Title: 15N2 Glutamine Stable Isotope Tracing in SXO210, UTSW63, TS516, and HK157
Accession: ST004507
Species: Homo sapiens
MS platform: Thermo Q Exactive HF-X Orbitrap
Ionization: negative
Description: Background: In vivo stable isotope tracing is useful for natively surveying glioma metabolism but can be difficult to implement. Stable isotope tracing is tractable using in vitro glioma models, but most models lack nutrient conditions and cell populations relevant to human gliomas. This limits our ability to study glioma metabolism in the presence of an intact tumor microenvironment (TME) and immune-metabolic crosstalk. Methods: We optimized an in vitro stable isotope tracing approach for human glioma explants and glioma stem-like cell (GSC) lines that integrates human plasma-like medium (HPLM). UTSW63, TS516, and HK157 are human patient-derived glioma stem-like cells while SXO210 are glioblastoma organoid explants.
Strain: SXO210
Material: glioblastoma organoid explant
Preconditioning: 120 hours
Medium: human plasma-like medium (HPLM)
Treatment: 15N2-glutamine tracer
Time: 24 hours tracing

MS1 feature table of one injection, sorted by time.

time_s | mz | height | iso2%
87 | 281.161 | 2.4e5 | -
87 | 227.092 | 2.1e5 | -
88 | 271.228 | 8.7e5 | -
88 | 791.592 | 4.5e5 | -
88 | 505.257 | 4.3e5 | -
88 | 644.502 | 3.5e5 | -
88 | 151.040 | 3.0e5 | -
88 | 895.570 | 2.8e5 | -
88 | 102.064 | 2.3e5 | -
88 | 842.507 | 2.2e5 | -
88 | 846.537 | 2.1e5 | -
88 | 786.282 | 1.8e5 | -
89 | 207.069 | 5.6e5 | -
89 | 364.213 | 3.9e5 | -
89 | 770.506 | 3.6e5 | -
89 | 823.549 | 3.4e5 | -
89 | 787.597 | 3.0e5 | -
89 | 229.144 | 2.6e5 | -
89 | 362.197 | 2.5e5 | -
90 | 146.024 | 8.9e5 | -
90 | 257.154 | 8.2e5 | -
90 | 789.613 | 5.9e5 | -
90 | 75.009 | 4.0e5 | -
90 | 125.900 | 1.8e5 | -
91 | 213.149 | 7.7e5 | -
91 | 881.519 | 6.9e5 | -
91 | 869.555 | 5.7e5 | -
91 | 483.273 | 4.1e5 | -
91 | 94.998 | 3.9e5 | -
91 | 897.586 | 3.7e5 | -
91 | 907.534 | 3.4e5 | -
91 | 481.257 | 3.1e5 | -
91 | 899.602 | 2.3e5 | -
91 | 312.299 | 2.2e5 | -
91 | 905.518 | 2.2e5 | -
91 | 213.113 | 1.6e5 | -
93 | 871.570 | 8.1e5 | -
93 | 253.144 | 8.1e5 | -
93 | 763.561 | 6.5e5 | -
93 | 209.154 | 6.3e5 | -
93 | 157.087 | 4.9e5 | -
93 | 642.487 | 3.2e5 | -
93 | 92.951 | 3.1e5 | -
94 | 236.078 | 1.1e6 | -
94 | 169.123 | 8.4e5 | -
94 | 790.616 | 3.2e5 | -
95 | 150.002 | 1.1e6 | -
95 | 761.581 | 1.1e6 | -
95 | 215.129 | 9.9e5 | -
95 | 255.229 | 9.9e5 | -
95 | 92.727 | 9.3e5 | -
95 | 752.555 | 7.7e5 | -
95 | 98.508 | 6.3e5 | -
95 | 188.111 | 5.6e5 | -
95 | 882.524 | 4.0e5 | -
95 | 80.965 | 3.5e5 | -
95 | 824.546 | 3.4e5 | -
95 | 98.397 | 2.9e5 | -
95 | 315.254 | 2.6e5 | -
95 | 747.497 | 2.2e5 | -
95 | 162.893 | 2.1e5 | -
95 | 92.728 | 1.8e5 | -
95 | 98.732 | 1.8e5 | -
95 | 86.025 | 1.5e5 | -
96 | 283.260 | 7.2e5 | -
96 | 865.574 | 6.3e5 | -
96 | 824.581 | 4.3e5 | -
96 | 98.620 | 3.6e5 | -
96 | 820.549 | 3.4e5 | -
96 | 872.538 | 2.6e5 | -
96 | 165.015 | 2.6e5 | -
96 | 890.590 | 2.5e5 | -
97 | 193.100 | 9.2e5 | -
97 | 842.592 | 8.9e5 | -
97 | 808.513 | 6.1e5 | -
97 | 173.118 | 5.7e5 | -
97 | 796.548 | 4.6e5 | -
97 | 141.937 | 4.3e5 | -
97 | 283.354 | 3.4e5 | -
97 | 826.561 | 3.0e5 | -
97 | 117.019 | 2.9e5 | -
97 | 151.076 | 2.7e5 | -
97 | 605.873 | 2.4e5 | -
97 | 595.386 | 2.0e5 | -
97 | 285.207 | 1.9e5 | -
97 | 773.553 | 1.6e5 | -
98 | 867.595 | 4.2e5 | -
98 | 822.564 | 2.6e5 | -
98 | 697.481 | 2.0e5 | -
98 | 217.144 | 1.7e5 | -
98 | 95.730 | 1.5e5 | -
99 | 832.514 | 7.1e5 | -
99 | 762.585 | 4.5e5 | -
99 | 871.534 | 4.3e5 | -
99 | 701.513 | 4.2e5 | -
99 | 818.534 | 3.4e5 | -
99 | 890.576 | 3.2e5 | -
99 | 606.379 | 3.0e5 | -
99 | 725.513 | 2.9e5 | -
99 | 831.503 | 2.1e5 | -
99 | 242.985 | 2.1e5 | -
99 | 671.465 | 1.9e5 | -
99 | 90.172 | 1.8e5 | -
100 | 90.285 | 8.7e5 | -
100 | 593.371 | 7.8e5 | -
100 | 169.087 | 6.4e5 | -
100 | 199.134 | 5.1e5 | -
100 | 92.839 | 4.8e5 | -
100 | 915.589 | 4.4e5 | -
100 | 592.363 | 3.8e5 | -
100 | 794.533 | 3.8e5 | -
100 | 93.175 | 3.6e5 | -
100 | 90.396 | 3.5e5 | -
100 | 605.371 | 3.5e5 | -
100 | 772.550 | 3.4e5 | -
100 | 802.560 | 3.1e5 | -
100 | 164.980 | 3.0e5 | -
100 | 849.549 | 3.0e5 | -
100 | 873.550 | 2.8e5 | -
100 | 132.868 | 2.0e5 | -
100 | 129.092 | 1.9e5 | -
100 | 93.063 | 1.9e5 | -
100 | 93.287 | 1.9e5 | -
100 | 87.394 | 1.6e5 | -
100 | 337.184 | 1.4e5 | -
102 | 87.618 | 9.8e5 | -
102 | 760.513 | 7.6e5 | -
102 | 594.379 | 5.9e5 | -
102 | 90.061 | 4.0e5 | -
102 | 87.729 | 3.9e5 | -
102 | 784.514 | 3.9e5 | -
102 | 247.082 | 3.1e5 | -
102 | 687.545 | 3.0e5 | -
102 | 362.145 | 2.3e5 | -
102 | 87.619 | 2.2e5 | -
102 | 90.285 | 1.9e5 | -
102 | 149.905 | 1.7e5 | -
102 | 788.135 | 1.4e5 | -
103 | 155.108 | 5.6e5 | -
103 | 807.503 | 5.0e5 | -
103 | 237.044 | 2.8e5 | -
103 | 300.490 | 1.2e5 | -
104 | 201.113 | 6.4e5 | -
104 | 822.580 | 1.6e5 | -
105 | 593.873 | 4.4e5 | -
105 | 213.022 | 2.0e5 | -
106 | 217.054 | 6.7e5 | -
106 | 172.991 | 5.5e5 | -
106 | 477.289 | 4.5e5 | -
106 | 594.881 | 3.7e5 | -
106 | 486.380 | 3.7e5 | -
106 | 581.372 | 2.2e5 | -
106 | 630.387 | 2.2e5 | -
106 | 241.039 | 1.9e5 | -
107 | 231.123 | 6.0e5 | -
107 | 154.063 | 4.1e5 | -
107 | 285.001 | 4.0e5 | -
107 | 245.139 | 3.3e5 | -
107 | 865.502 | 3.2e5 | -
107 | 227.129 | 3.1e5 | -
107 | 197.118 | 2.9e5 | -
107 | 847.550 | 2.0e5 | -
107 | 143.076 | 1.4e5 | -
108 | 841.502 | 5.0e5 | -
108 | 484.364 | 3.8e5 | -
108 | 259.118 | 3.4e5 | -
108 | 767.487 | 2.9e5 | -
108 | 488.359 | 2.5e5 | -
108 | 199.061 | 2.1e5 | -
108 | 114.019 | 1.9e5 | -
110 | 821.535 | 6.6e5 | -
110 | 845.534 | 5.3e5 | -
110 | 165.022 | 4.3e5 | -
110 | 770.506 | 4.3e5 | -
110 | 867.518 | 3.3e5 | -
110 | 794.506 | 3.0e5 | -
110 | 498.321 | 2.3e5 | -
110 | 307.195 | 2.3e5 | -
110 | 745.503 | 1.9e5 | -
110 | 173.045 | 1.7e5 | -
111 | 798.536 | 2.9e5 | -
111 | 125.899 | 2.2e5 | -
111 | 337.205 | 1.8e5 | -
111 | 486.344 | 1.6e5 | -
112 | 187.097 | 8.5e5 | -
112 | 843.519 | 5.9e5 | -
112 | 267.143 | 3.0e5 | -
112 | 823.549 | 2.5e5 | -
112 | 337.184 | 2.0e5 | -
112 | 314.168 | 1.9e5 | -
113 | 293.180 | 9.3e5 | -
113 | 173.118 | 5.5e5 | -
113 | 616.471 | 4.4e5 | -
113 | 325.190 | 4.1e5 | -
113 | 353.215 | 2.8e5 | -
113 | 309.153 | 2.6e5 | -
113 | 277.184 | 2.4e5 | -
113 | 321.210 | 2.2e5 | -
113 | 193.048 | 1.7e5 | -
113 | 281.160 | 1.4e5 | -
114 | 141.092 | 7.2e5 | -
114 | 185.118 | 6.2e5 | -
114 | 309.174 | 5.2e5 | -
114 | 796.522 | 5.1e5 | -
114 | 582.378 | 5.0e5 | -
114 | 325.166 | 3.2e5 | -
114 | 548.016 | 2.9e5 | -
114 | 134.007 | 2.8e5 | -
114 | 353.200 | 2.7e5 | -
114 | 191.998 | 2.5e5 | -
114 | 548.318 | 2.1e5 | -
114 | 365.342 | 1.9e5 | -
114 | 325.293 | 1.6e5 | -
115 | 378.140 | 5.6e5 | -
115 | 165.058 | 5.5e5 | -
115 | 429.373 | 3.3e5 | -
115 | 155.071 | 3.2e5 | -
115 | 328.183 | 3.1e5 | -
115 | 211.097 | 2.6e5 | -
115 | 330.156 | 2.4e5 | -
115 | 516.029 | 1.9e5 | -
116 | 74.007 | 6.2e5 | -
116 | 284.260 | 3.2e5 | -
116 | 173.082 | 2.8e5 | -
116 | 158.061 | 2.8e5 | -
116 | 189.092 | 2.6e5 | -
116 | 379.216 | 2.6e5 | -
116 | 187.061 | 2.6e5 | -
116 | 281.336 | 2.3e5 | -
116 | 334.089 | 2.2e5 | -
116 | 351.033 | 2.2e5 | -
116 | 667.190 | 2.0e5 | -
116 | 99.009 | 2.0e5 | -
116 | 337.311 | 1.8e5 | -
116 | 300.490 | 1.7e5 | -
117 | 117.034 | 9.3e5 | -
117 | 270.207 | 8.0e5 | -
117 | 201.149 | 5.8e5 | -
117 | 171.060 | 5.2e5 | -
117 | 189.113 | 3.6e5 | -
117 | 144.992 | 3.1e5 | -
117 | 241.039 | 2.9e5 | -
117 | 581.366 | 2.6e5 | -
117 | 168.103 | 2.6e5 | -
117 | 118.992 | 2.0e5 | -
117 | 243.123 | 2.0e5 | -
117 | 461.265 | 1.9e5 | -
117 | 297.280 | 1.8e5 | -
117 | 279.054 | 1.6e5 | -
117 | 153.092 | 1.4e5 | -
119 | 163.076 | 7.6e5 | -
119 | 292.086 | 7.3e5 | -
119 | 175.097 | 5.2e5 | -
119 | 283.353 | 5.1e5 | -
119 | 95.917 | 4.2e5 | -
119 | 276.091 | 3.7e5 | -
119 | 79.957 | 3.3e5 | -
119 | 369.068 | 3.0e5 | -
119 | 267.087 | 3.0e5 | -
119 | 281.239 | 2.9e5 | -
119 | 283.177 | 2.9e5 | -
119 | 151.043 | 2.9e5 | -
119 | 374.245 | 2.6e5 | -
119 | 117.929 | 2.5e5 | -
119 | 195.139 | 2.1e5 | -
119 | 852.613 | 2.0e5 | -
119 | 303.331 | 1.6e5 | -
119 | 76.971 | 1.5e5 | -
120 | 225.202 | 6.0e5 | -
120 | 217.072 | 4.3e5 | -
120 | 283.274 | 3.6e5 | -
120 | 199.097 | 2.9e5 | -
120 | 242.220 | 2.5e5 | -
120 | 359.295 | 2.3e5 | -
120 | 99.045 | 2.1e5 | -
120 | 793.559 | 2.1e5 | -
120 | 70.817 | 1.7e5 | -
121 | 165.068 | 1.0e6 | -
121 | 329.190 | 7.7e5 | -
121 | 94.982 | 7.0e5 | -
121 | 580.362 | 6.4e5 | -
121 | 85.004 | 6.1e5 | -
121 | 255.309 | 5.6e5 | -
121 | 155.004 | 5.2e5 | -
121 | 208.011 | 3.5e5 | -
121 | 791.543 | 2.4e5 | -
121 | 351.221 | 2.3e5 | -
121 | 725.513 | 2.3e5 | -
121 | 211.134 | 2.1e5 | -
121 | 784.514 | 1.9e5 | -
122 | 192.053 | 6.3e5 | -
122 | 358.187 | 5.4e5 | -
122 | 213.113 | 3.8e5 | -
122 | 229.108 | 3.3e5 | -
122 | 197.049 | 2.6e5 | -
122 | 167.023 | 2.3e5 | -
122 | 721.481 | 2.3e5 | -
122 | 231.124 | 2.3e5 | -
122 | 457.150 | 2.0e5 | -
122 | 269.103 | 2.0e5 | -
122 | 325.166 | 2.0e5 | -
122 | 475.766 | 1.7e5 | -
123 | 217.144 | 5.0e5 | -
123 | 207.006 | 3.5e5 | -
123 | 255.226 | 3.5e5 | -
123 | 125.900 | 3.2e5 | -
123 | 249.186 | 3.0e5 | -
123 | 297.134 | 2.7e5 | -
123 | 760.529 | 2.4e5 | -
123 | 105.960 | 2.2e5 | -
123 | 474.257 | 2.1e5 | -
123 | 867.595 | 1.8e5 | -
124 | 463.265 | 7.7e5 | -
124 | 255.230 | 6.2e5 | -
124 | 183.102 | 5.1e5 | -
124 | 141.019 | 5.1e5 | -
124 | 333.206 | 4.9e5 | -
124 | 283.260 | 3.9e5 | -
124 | 255.159 | 3.7e5 | -
124 | 147.946 | 3.0e5 | -
124 | 275.165 | 2.6e5 | -
124 | 788.524 | 2.6e5 | -
124 | 843.559 | 2.1e5 | -
124 | 461.751 | 1.7e5 | -
124 | 153.092 | 1.7e5 | -
125 | 256.192 | 3.4e5 | -
125 | 740.524 | 3.0e5 | -
125 | 475.264 | 2.7e5 | -
125 | 844.570 | 2.5e5 | -
125 | 458.349 | 2.2e5 | -
125 | 241.108 | 2.0e5 | -
125 | 155.035 | 1.9e5 | -
125 | 819.558 | 1.7e5 | -
125 | 559.304 | 1.4e5 | -
127 | 752.559 | 9.4e5 | -
127 | 742.539 | 7.0e5 | -
127 | 746.513 | 6.1e5 | -
127 | 93.034 | 3.7e5 | -
127 | 582.341 | 2.8e5 | -
127 | 847.626 | 2.4e5 | -
127 | 793.579 | 2.0e5 | -
127 | 132.868 | 1.9e5 | -
127 | 113.024 | 1.8e5 | -
127 | 717.527 | 1.8e5 | -
127 | 792.538 | 1.5e5 | -
127 | 154.014 | 1.1e5 | -
128 | 87.009 | 9.8e5 | -
128 | 200.002 | 4.3e5 | -
128 | 308.153 | 4.0e5 | -
128 | 584.357 | 3.0e5 | -
128 | 437.267 | 2.9e5 | -
128 | 127.076 | 2.8e5 | -
128 | 315.096 | 2.4e5 | -
128 | 102.064 | 2.3e5 | -
128 | 221.155 | 2.1e5 | -
128 | 226.181 | 1.9e5 | -
128 | 795.554 | 1.8e5 | -
129 | 188.951 | 5.3e5 | -
129 | 313.099 | 5.3e5 | -
129 | 177.055 | 5.0e5 | -
129 | 190.948 | 3.4e5 | -
129 | 508.340 | 3.1e5 | -
129 | 494.325 | 2.4e5 | -
129 | 269.139 | 2.1e5 | -
129 | 492.346 | 2.1e5 | -
129 | 583.381 | 1.9e5 | -
129 | 255.310 | 1.6e5 | -
129 | 781.594 | 1.4e5 | -
130 | 163.040 | 8.3e5 | -
130 | 307.112 | 8.2e5 | -
130 | 262.095 | 5.8e5 | -
130 | 461.249 | 3.9e5 | -
130 | 320.135 | 3.1e5 | -
130 | 528.309 | 2.8e5 | -
130 | 240.160 | 2.4e5 | -
130 | 526.294 | 2.0e5 | -
130 | 914.585 | 1.8e5 | -
130 | 181.017 | 1.5e5 | -
131 | 185.045 | 1.0e6 | -
131 | 524.278 | 5.1e5 | -
131 | 435.251 | 4.2e5 | -
131 | 154.063 | 3.3e5 | -
131 | 154.087 | 3.1e5 | -
131 | 351.184 | 3.0e5 | -
131 | 199.061 | 2.5e5 | -
131 | 213.077 | 2.1e5 | -
131 | 239.092 | 2.0e5 | -
131 | 557.288 | 2.0e5 | -
131 | 473.145 | 1.6e5 | -
131 | 157.006 | 1.4e5 | -
131 | 336.226 | 1.4e5 | -
131 | 155.037 | 1.3e5 | -
132 | 409.236 | 9.0e5 | -
132 | 459.166 | 3.7e5 | -
132 | 502.294 | 3.2e5 | -
132 | 200.173 | 3.0e5 | -
132 | 506.325 | 2.8e5 | -
132 | 149.905 | 2.2e5 | -
132 | 197.154 | 1.8e5 | -
132 | 508.276 | 1.4e5 | -
